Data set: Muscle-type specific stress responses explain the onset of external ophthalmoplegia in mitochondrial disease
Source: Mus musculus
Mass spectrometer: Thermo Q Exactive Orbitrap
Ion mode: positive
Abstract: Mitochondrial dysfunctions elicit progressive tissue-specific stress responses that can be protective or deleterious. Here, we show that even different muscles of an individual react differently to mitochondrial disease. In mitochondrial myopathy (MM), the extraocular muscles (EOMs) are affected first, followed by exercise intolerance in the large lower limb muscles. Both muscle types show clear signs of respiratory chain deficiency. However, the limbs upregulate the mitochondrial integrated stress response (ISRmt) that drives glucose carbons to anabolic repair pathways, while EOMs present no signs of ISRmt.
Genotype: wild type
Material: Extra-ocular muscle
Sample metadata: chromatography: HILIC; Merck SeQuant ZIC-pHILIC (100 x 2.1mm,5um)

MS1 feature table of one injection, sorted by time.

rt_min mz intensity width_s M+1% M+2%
9.54 179.041 5.5e5 9 - -
9.54 166.059 3.4e5 7 - -
9.54 106.086 3.2e5 56 - -
9.56 428.131 4.1e5 7 - -
9.56 85.028 3.1e5 5 - -
9.58 60.081 1.1e6 7 - -
9.58 161.892 7.4e5 15 - -
9.62 85.028 7.8e5 7 - -
9.62 711.067 3.9e5 10 - -
9.64 59.060 5.7e5 14 - -
9.64 100.112 3.0e5 15 - -
9.66 161.894 1.1e6 9 - -
9.66 103.039 8.9e5 10 - -
9.66 57.034 3.9e5 15 - -
9.68 141.999 1.7e6 10 - -
9.68 162.331 1.3e6 10 - -
9.68 176.139 6.4e5 10 - -
9.70 58.064 9.1e5 14 - -
9.70 329.005 6.1e5 19 - -
9.70 161.131 5.9e5 15 - -
9.70 279.192 5.7e5 8 - -
9.70 58.064 3.7e5 13 - -
9.72 161.140 5.6e5 13 - -
9.74 148.043 1.3e6 12 - -
9.74 204.123 9.1e5 9 - -
9.74 163.133 7.2e5 8 - -
9.74 87.044 4.1e5 8 - -
9.76 59.073 1.9e6 5 - -
9.76 162.169 1.7e6 10 - -
9.79 291.191 1.2e6 10 - -
9.79 123.040 7.2e5 42 - -
9.79 133.061 6.2e5 6 - -
9.79 105.074 4.7e5 40 - -
9.79 113.107 3.8e5 19 - -
9.81 88.076 9.1e5 15 - -
9.81 221.194 4.0e5 16 - -
9.81 164.067 3.9e5 35 - -
9.81 130.086 3.5e5 47 - -
9.81 205.143 2.6e5 15 - -
9.83 201.016 1.1e6 10 - -
